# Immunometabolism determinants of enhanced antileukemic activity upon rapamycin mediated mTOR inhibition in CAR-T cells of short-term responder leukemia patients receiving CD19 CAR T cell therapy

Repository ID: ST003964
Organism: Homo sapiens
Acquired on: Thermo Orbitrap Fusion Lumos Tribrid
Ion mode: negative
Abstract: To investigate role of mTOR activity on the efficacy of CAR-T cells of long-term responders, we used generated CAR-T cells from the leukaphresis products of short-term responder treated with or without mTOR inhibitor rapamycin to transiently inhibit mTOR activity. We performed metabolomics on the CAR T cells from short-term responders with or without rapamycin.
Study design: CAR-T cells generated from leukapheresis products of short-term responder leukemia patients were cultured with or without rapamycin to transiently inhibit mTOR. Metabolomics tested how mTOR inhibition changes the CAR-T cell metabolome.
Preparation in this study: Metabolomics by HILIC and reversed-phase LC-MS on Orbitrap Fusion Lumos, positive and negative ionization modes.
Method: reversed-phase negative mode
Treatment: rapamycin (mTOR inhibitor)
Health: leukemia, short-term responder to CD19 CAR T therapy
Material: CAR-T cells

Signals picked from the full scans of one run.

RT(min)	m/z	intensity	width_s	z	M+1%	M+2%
12.63	509.0255	1.1e5	4	-	-	-
12.63	437.0447	9.8e4	8	-	-	-
12.64	271.0009	6.2e5	65	-	-	-
12.64	207.0052	4.3e5	57	-	-	-
12.64	297.1708	3.7e5	6	-	-	-
12.64	329.0431	1.4e5	45	-	-	-
12.64	342.9832	1.3e5	12	-	-	-
12.64	458.9902	1.2e5	6	-	-	-
12.64	453.0386	1.1e5	9	-	-	-
12.67	173.1183	3.0e5	5	-	-	-
12.67	589.0128	1.3e5	5	-	-	-
12.67	387.2023	1.1e5	84	-	-	-
12.68	248.9792	2.9e5	21	-	-	-
12.68	217.0093	2.7e5	65	-	-	-
12.68	306.9829	2.4e5	11	-	-	-
12.68	493.2651	1.4e5	18	-	-	-
12.68	373.0321	1.2e5	58	-	-	-
12.68	391.0398	1.2e5	5	-	-	-
12.68	199.0976	1.1e5	4	-	-	-
12.69	341.0428	1.3e5	13	-	-	-
12.70	457.2442	1.8e5	3	-	-	-
12.70	409.0504	1.7e5	51	-	-	-
12.71	227.1289	6.4e5	5	-	-	-
12.71	251.0925	6.3e5	5	-	-	-
12.71	183.1390	1.6e5	3	-	-	-
12.71	179.1078	1.4e5	3	-	-	-
12.71	283.1548	1.4e5	6	-	-	-
12.71	391.1973	1.3e5	22	-	-	-
12.71	127.0012	1.2e5	9	-	-	-
12.71	553.0328	1.1e5	5	-	-	-
12.72	269.0218	4.4e5	46	-	-	-
12.72	178.9931	3.9e5	35	-	-	-
12.72	237.0157	2.6e5	64	-	-	-
12.72	315.1814	2.3e5	7	-	-	-
12.72	239.0130	2.2e5	69	-	-	-
12.72	181.0083	1.5e5	36	-	-	-
12.72	400.9876	1.2e5	4	-	-	-
12.73	297.0472	4.8e5	4	-	-	-
12.73	223.0284	1.7e5	2	-	-	-
12.74	311.0326	1.6e5	42	-	-	-
12.74	307.1557	1.4e5	3	-	-	-
12.74	292.9863	4.8e5	15	-	-	-
12.74	249.0157	3.4e5	63	-	-	-
12.74	415.2338	1.2e5	7	-	-	-
12.75	166.9931	2.6e5	103	-	-	-
12.75	162.9989	2.4e5	6	-	-	-
12.75	299.0325	2.1e5	47	-	-	-
12.75	309.1716	1.6e5	10	-	-	-
12.76	427.2338	1.3e5	3	-	-	-
12.77	325.2021	3.7e5	36	-	-	-
12.77	325.0291	2.6e5	75	-	-	-
12.77	299.1500	1.5e5	107	-	-	-
12.77	195.0057	1.1e5	6	-	-	-
12.78	319.0387	5.5e5	38	-	-	-
12.78	275.0129	3.5e5	54	-	-	-
12.78	333.0544	1.7e5	28	-	-	-
12.79	154.9926	3.3e5	89	-	-	-
12.79	287.1863	1.6e5	8	-	-	-
12.79	225.1497	1.2e5	6	-	-	-
12.79	245.1029	1.1e5	6	-	-	-
12.80	343.0195	5.9e5	68	-	-	-
12.80	285.0165	4.5e5	69	-	-	-
12.80	255.1601	2.7e5	8	-	-	-
12.80	187.1340	1.9e5	4	-	-	-
12.80	201.0145	1.6e5	36	-	-	-
12.80	583.0224	1.3e5	3	-	-	-
12.80	326.1876	1.2e5	3	-	-	-
12.81	289.0283	2.8e5	33	-	-	-
12.81	295.0198	2.7e5	88	-	-	-
12.81	353.1951	2.5e5	8	-	-	-
12.81	447.0473	1.5e5	4	-	-	-
12.81	366.9832	1.4e5	8	-	-	-
12.82	331.2491	4.6e5	4	-	-	-
12.82	347.0331	3.4e5	74	-	-	-
12.82	362.2041	1.7e5	3	-	-	-
12.83	269.1757	2.3e5	34	-	-	-
12.83	551.0160	1.6e5	5	-	-	-
12.83	373.0304	1.3e5	3	-	-	-
12.84	569.0246	1.3e5	16	-	-	-
12.85	235.0000	4.7e5	81	-	-	-
12.85	297.0472	3.6e5	4	-	-	-
12.85	561.0195	1.7e5	9	-	-	-
12.85	252.9742	1.5e5	4	-	-	-
12.85	400.9875	1.2e5	6	-	-	-
12.86	236.9793	6.8e5	7	-	-	-
12.86	248.0800	2.6e5	80	-	-	-
12.86	357.0365	2.0e5	51	-	-	-
12.86	313.0294	1.3e5	8	-	-	-
12.86	338.0327	1.2e5	4	-	-	-
12.87	282.9818	4.1e5	7	-	-	-
12.87	312.1721	2.1e5	35	-	-	-
12.87	329.2334	1.7e5	32	-	-	-
12.87	162.9824	1.6e5	7	-	-	-
12.87	499.0415	1.5e5	7	-	-	-
12.87	537.0390	1.5e5	6	-	-	-
12.87	343.0389	1.3e5	6	-	-	-
12.88	267.0062	6.8e5	56	-	-	-
12.88	277.0100	4.4e5	59	-	-	-
12.88	279.1598	1.6e5	4	-	-	-
12.89	198.9989	3.2e5	44	-	-	-
12.89	281.0219	2.7e5	57	-	-	-
12.89	179.0125	1.2e5	6	-	-	-
12.90	209.1546	7.2e5	4	-	-	-
12.90	239.0597	2.8e5	3	-	-	-
12.90	223.0284	2.5e5	5	-	-	-
12.90	193.0087	1.8e5	39	-	-	-
12.90	231.1423	1.6e5	3	-	-	-
12.91	441.0567	1.4e5	10	-	-	-
12.92	224.9960	6.7e5	50	-	-	-
12.92	294.9826	5.2e5	7	-	-	-
12.92	219.0051	4.7e5	44	-	-	-
12.92	310.9953	4.6e5	66	-	-	-
12.92	297.0168	3.9e5	64	-	-	-
12.92	331.0389	2.1e5	35	-	-	-
12.92	549.0196	1.3e5	8	-	-	-
12.93	230.9882	5.5e5	71	-	-	-
12.93	252.9907	5.4e5	90	-	-	-
12.93	191.1078	4.5e5	4	-	-	-
12.93	309.0169	3.6e5	51	-	-	-
12.93	270.2074	3.1e5	3	-	-	-
12.93	349.0491	1.6e5	28	-	-	-
12.95	361.0491	1.4e5	10	-	-	-
12.96	288.9916	6.2e5	57	-	-	-
12.96	248.9961	5.3e5	233	-	-	-
12.96	317.0230	5.0e5	52	-	-	-
12.96	301.0284	2.6e5	40	-	-	-
12.96	311.1865	2.0e5	3	-	-	-
12.97	293.0040	4.5e5	72	-	-	-
12.97	448.3069	3.3e5	3	-	-	-
12.97	480.9932	1.6e5	8	-	-	-
12.98	281.0031	7.3e5	25	-	-	-
12.98	315.0075	7.1e5	52	-	-	-
12.98	295.0011	6.5e5	53	-	-	-
12.98	296.9794	5.0e5	10	-	-	-
12.98	236.0962	2.2e5	10	-	-	-
12.98	213.0145	2.2e5	36	-	-	-
12.98	573.0194	1.4e5	4	-	-	-
12.98	412.9874	1.4e5	5	-	-	-
12.98	399.2370	3.4e5	4	-	-	-
12.98	329.0231	3.4e5	67	-	-	-
12.98	389.0427	1.9e5	30	-	-	-
12.98	286.9761	1.7e5	7	-	-	-
12.98	377.0429	1.6e5	6	-	-	-
12.98	539.0352	1.6e5	8	-	-	-
12.98	475.0415	1.5e5	18	-	-	-
12.98	424.9874	1.4e5	6	-	-	-
12.99	342.9830	4.5e5	21	-	-	-
12.99	227.0123	2.5e5	63	-	-	-
12.99	551.0348	1.4e5	6	-	-	-
13.00	319.0191	6.7e5	41	-	-	-
13.00	307.0190	6.7e5	31	-	-	-
13.00	411.2390	5.8e5	5	-	-	-
13.00	375.0261	4.4e5	68	-	-	-
13.00	310.9772	1.8e5	5	-	-	-
13.00	299.1499	1.5e5	10	-	-	-
13.00	524.9997	1.4e5	7	-	-	-
13.03	500.2780	2.0e5	5	-	-	-
13.06	347.0137	6.2e5	59	-	-	-
13.06	259.1186	1.6e5	7	-	-	-
13.07	393.0170	6.8e5	68	-	-	-
13.07	261.0156	4.5e5	45	-	-	-
13.07	351.0448	4.0e5	42	-	-	-
13.07	287.2227	2.9e5	8	-	-	-
13.07	157.0507	1.5e5	100	-	-	-
13.08	397.0300	5.6e5	74	-	-	-
13.08	293.0222	2.9e5	36	-	-	-
13.08	403.0399	2.1e5	31	-	-	-
13.09	313.0107	6.4e5	64	-	-	-
13.09	245.0029	5.9e5	69	-	-	-
13.09	327.0075	5.7e5	58	-	-	-
13.09	313.0289	1.8e5	21	-	-	-
13.09	573.0196	1.7e5	3	-	-	-
13.09	441.0563	1.4e5	4	-	-	-
13.09	242.1762	1.4e5	6	-	-	-
13.10	365.0236	6.9e5	76	-	-	-
13.10	353.0238	6.6e5	74	-	-	-
13.10	417.0365	4.3e5	63	-	-	-
13.10	403.1577	2.3e5	3	-	-	-
13.10	324.0170	1.8e5	34	-	-	-
13.10	395.0510	1.7e5	3	-	-	-
13.10	333.0351	1.6e5	7	-	-	-
13.10	519.0477	1.6e5	9	-	-	-
13.12	367.0394	3.3e5	63	-	-	-
13.12	448.9867	1.3e5	3	-	-	-
13.12	328.9859	3.9e5	25	-	-	-
13.12	306.9824	3.4e5	15	-	-	-
13.12	286.2104	2.2e5	3	-	-	-
13.13	299.0129	5.7e5	59	-	-	-
13.13	251.0116	4.1e5	45	-	-	-
13.13	381.0352	4.1e5	50	-	-	-
13.13	339.0255	4.0e5	49	-	-	-
13.13	407.0330	3.9e5	70	-	-	-
13.13	379.0394	3.2e5	52	-	-	-
13.13	427.0402	3.2e5	95	-	-	-
13.13	555.0085	1.9e5	26	-	-	-
13.14	367.0196	7.3e5	59	-	-	-
13.14	251.1288	6.2e5	4	-	-	-
13.14	391.0393	2.3e5	50	-	-	-
13.14	399.0458	2.2e5	47	-	-	-
13.14	245.0210	1.8e5	26	-	-	-
13.14	321.0349	1.6e5	26	-	-	-
13.15	220.1469	6.3e5	4	-	-	-
13.15	341.0230	3.8e5	50	-	-	-
13.15	298.9762	3.3e5	18	-	-	-
13.15	187.1340	2.8e5	4	-	-	-
13.15	355.0393	1.9e5	20	-	-	-
13.16	349.0293	4.1e5	54	-	-	-
13.16	327.0260	3.3e5	73	-	-	-
13.17	283.1913	7.2e5	35	-	-	-
13.17	385.0299	4.9e5	70	-	-	-
13.17	383.0510	2.9e5	35	-	-	-
13.17	342.0073	1.7e5	7	-	-	-
13.18	289.0280	1.5e5	5	-	-	-
13.19	406.9958	6.9e5	57	-	-	-
13.19	263.0123	3.9e5	112	-	-	-
13.19	361.0293	3.6e5	58	-	-	-
13.19	325.2022	2.2e5	8	-	-	-
13.20	379.0198	6.3e5	49	-	-	-
13.20	241.1446	3.3e5	11	-	-	-
13.20	373.0296	3.1e5	44	-	-	-
13.20	271.1913	2.4e5	12	-	-	-
13.20	164.9968	1.6e5	3	-	-	-
13.21	425.0239	5.8e5	70	-	-	-
13.21	231.0052	4.7e5	56	-	-	-
13.21	421.0489	1.7e5	12	-	-	-
13.22	287.2228	2.1e5	5	-	-	-
13.22	587.0151	1.5e5	5	-	-	-
13.23	363.0449	2.2e5	36	-	-	-
13.24	334.9771	4.0e5	18	-	-	-
13.24	315.2542	3.3e5	7	-	-	-
13.25	500.2780	2.2e5	8	-	-	-
13.25	535.0414	1.8e5	7	-	-	-
13.26	365.0043	7.2e5	67	-	-	-
13.26	351.0257	3.4e5	54	-	-	-
13.26	269.1391	1.5e5	3	-	-	-
13.27	399.0261	6.7e5	54	-	-	-
13.27	359.0138	6.3e5	55	-	-	-
13.27	312.9919	6.0e5	58	-	-	-
13.27	232.9843	5.6e5	9	-	-	-
13.27	290.9880	4.7e5	51	-	-	-
13.27	216.9894	4.3e5	60	-	-	-
13.27	366.9832	3.4e5	63	-	-	-
13.27	415.0576	3.4e5	37	-	-	-
13.27	270.9814	2.9e5	50	-	-	-
13.27	201.1497	2.0e5	2	-	-	-
13.27	145.0506	1.7e5	3	-	-	-
13.27	567.0087	1.5e5	4	-	-	-
13.28	302.9880	6.8e5	46	-	-	-
13.28	548.9996	1.7e5	10	-	-	-
13.28	359.0327	3.3e5	67	-	-	-
13.28	312.1721	1.7e5	5	-	-	-
13.29	413.0420	3.4e5	50	-	-	-
13.29	344.9793	2.4e5	7	-	-	-
13.29	345.0369	1.7e5	113	-	-	-
13.29	529.0503	1.7e5	3	-	-	-
13.30	409.0300	4.3e5	62	-	-	-
13.30	330.9825	2.9e5	53	-	-	-
13.30	365.0408	1.8e5	14	-	-	-
13.30	342.0073	1.8e5	7	-	-	-
13.31	350.9888	7.0e5	46	-	-	-
13.31	344.9981	6.3e5	62	-	-	-
13.31	356.0231	2.2e5	26	-	-	-
13.32	371.0323	2.6e5	51	-	-	-
13.32	609.0383	1.6e5	4	-	-	-
13.33	391.0202	5.2e5	51	-	-	-
13.33	439.0394	3.9e5	58	-	-	-
13.33	475.1972	2.4e5	5	-	-	-
13.33	235.1704	2.2e5	2	-	-	-
13.33	535.0407	1.9e5	6	-	-	-
13.34	349.0114	6.2e5	124	-	-	-
13.34	236.9958	6.0e5	83	-	-	-
13.34	401.0418	5.6e5	47	-	-	-
13.35	273.1342	1.9e5	11	-	-	-
13.36	392.9801	3.5e5	36	-	-	-
13.36	559.0024	1.9e5	7	-	-	-
13.37	363.0271	4.0e5	123	-	-	-
13.37	411.0460	2.9e5	54	-	-	-
13.37	299.1499	2.3e5	6	-	-	-
13.37	589.0318	1.5e5	3	-	-	-
13.38	345.0166	6.5e5	60	-	-	-
13.38	492.1556	3.3e5	3	-	-	-
13.38	403.0383	2.9e5	31	-	-	-
13.38	443.0524	2.4e5	50	-	-	-
13.38	357.0350	1.9e5	17	-	-	-
13.38	457.0302	5.6e5	56	-	-	-
13.38	575.0352	2.0e5	12	-	-	-
13.39	461.0432	4.0e5	61	-	-	-
13.40	443.0144	7.2e5	72	-	-	-
13.40	382.9952	7.1e5	54	-	-	-
13.40	369.0164	5.8e5	59	-	-	-
13.40	364.9852	4.4e5	53	-	-	-
13.40	463.0589	2.2e5	7	-	-	-
13.40	470.9893	2.1e5	7	-	-	-
13.40	269.0214	1.8e5	3	-	-	-
13.41	411.0267	4.8e5	65	-	-	-
13.41	383.0316	3.7e5	39	-	-	-
13.41	395.0334	3.3e5	115	-	-	-
13.41	405.0360	2.5e5	31	-	-	-
13.42	381.0175	6.8e5	103	-	-	-
13.42	269.0023	5.9e5	225	-	-	-
13.42	235.1704	3.0e5	3	-	-	-
13.42	415.0388	3.0e5	50	-	-	-
13.42	583.0224	1.9e5	4	-	-	-
13.42	526.9960	1.8e5	5	-	-	-
13.43	341.2333	3.4e5	10	-	-	-
13.43	336.9731	2.3e5	4	-	-	-
13.44	388.9855	5.2e5	31	-	-	-
13.45	351.2177	4.9e5	4	-	-	-
13.45	325.2022	2.8e5	3	-	-	-
13.46	271.1914	5.9e5	6	-	-	-
13.46	423.1526	2.9e5	3	-	-	-
13.47	401.0228	6.0e5	48	-	-	-
13.47	362.9888	5.0e5	57	-	-	-
13.47	389.0228	5.0e5	50	-	-	-
13.47	441.0364	3.5e5	68	-	-	-
13.47	471.0460	2.9e5	61	-	-	-
13.47	393.0356	2.7e5	45	-	-	-
13.47	416.9806	2.0e5	6	-	-	-
13.48	331.0015	7.1e5	71	-	-	-
13.48	413.0244	6.2e5	98	-	-	-
13.48	427.0206	6.2e5	63	-	-	-
13.48	429.0365	5.4e5	67	-	-	-
13.48	377.0230	5.3e5	67	-	-	-
13.48	489.0365	4.9e5	59	-	-	-
13.48	424.9866	4.1e5	44	-	-	-
13.48	258.9812	2.6e5	8	-	-	-
13.48	548.9993	1.9e5	5	-	-	-
13.49	410.9896	4.1e5	55	-	-	-
13.49	431.0522	2.9e5	44	-	-	-
13.49	323.1503	2.8e5	3	-	-	-
13.49	295.1551	2.6e5	2	-	-	-
13.49	437.0424	2.4e5	30	-	-	-
13.49	435.0452	2.4e5	32	-	-	-
13.50	609.0383	2.8e5	23	-	-	-
13.51	407.0141	6.9e5	49	-	-	-
13.51	461.0241	5.5e5	70	-	-	-
13.51	421.0294	5.2e5	41	-	-	-
13.51	473.0428	3.3e5	51	-	-	-
13.51	447.0641	2.5e5	23	-	-	-
13.51	457.0489	2.1e5	22	-	-	-
13.52	387.0074	7.1e5	49	-	-	-
13.52	445.0309	5.4e5	92	-	-	-
13.52	443.0332	4.0e5	62	-	-	-
13.52	475.0394	3.8e5	51	-	-	-
13.52	423.0459	2.0e5	34	-	-	-
13.53	431.0327	5.9e5	58	-	-	-
13.53	493.0492	3.3e5	66	-	-	-
13.53	327.2178	2.6e5	10	-	-	-
13.53	390.9836	2.6e5	22	-	-	-
13.53	503.0525	2.5e5	31	-	-	-
13.53	474.2858	2.0e5	5	-	-	-
13.53	547.0409	2.8e5	20	-	-	-
13.53	516.9931	2.0e5	9	-	-	-
13.54	549.0371	4.2e5	66	-	-	-
13.55	465.0366	3.5e5	80	-	-	-
13.55	497.0427	3.5e5	61	-	-	-
13.55	249.1496	2.6e5	3	-	-	-
13.55	575.0531	2.4e5	3	-	-	-
13.55	255.1966	2.4e5	6	-	-	-
13.56	429.0174	7.1e5	63	-	-	-
13.56	392.9982	6.8e5	51	-	-	-
13.56	473.2820	5.3e5	74	-	-	-
13.56	463.0394	4.2e5	53	-	-	-
13.56	455.0335	3.8e5	58	-	-	-
13.56	507.0649	1.9e5	5	-	-	-
13.57	311.1867	3.0e5	2	-	-	-
13.57	445.0487	2.8e5	49	-	-	-
13.57	235.1340	2.7e5	3	-	-	-
13.57	593.0251	2.4e5	6	-	-	-
13.57	475.0587	2.1e5	22	-	-	-
13.58	433.0296	4.9e5	56	-	-	-
13.58	448.9864	3.6e5	49	-	-	-
13.58	206.9883	2.0e5	20	-	-	-
13.58	235.0976	2.0e5	3	-	-	-
13.59	475.0205	7.3e5	57	-	-	-
13.59	439.0202	6.7e5	46	-	-	-
13.59	499.0205	6.7e5	63	-	-	-
13.59	427.0019	6.5e5	59	-	-	-
13.59	409.0113	6.3e5	61	-	-	-
13.59	420.9925	5.8e5	48	-	-	-
13.59	471.0267	5.6e5	54	-	-	-
13.59	513.0359	5.4e5	52	-	-	-
13.59	352.9854	5.1e5	50	-	-	-
13.59	433.0482	4.7e5	53	-	-	-
13.59	400.9862	4.6e5	46	-	-	-
13.59	423.0270	4.6e5	50	-	-	-
13.59	495.0455	4.1e5	53	-	-	-
13.59	627.0289	3.0e5	6	-	-	-
13.59	484.9865	2.2e5	14	-	-	-
13.59	295.0186	1.8e5	3	-	-	-
13.59	463.0591	1.8e5	3	-	-	-
13.60	320.9791	2.5e5	28	-	-	-
13.60	215.0924	2.1e5	12	-	-	-
13.61	263.1288	3.1e5	3	-	-	-
13.62	488.9986	7.0e5	51	-	-	-
13.62	425.0051	7.0e5	54	-	-	-
13.62	511.0204	6.7e5	58	-	-	-
13.62	360.9916	6.3e5	32	-	-	-
13.62	481.0298	5.8e5	63	-	-	-
13.62	340.9849	5.7e5	30	-	-	-
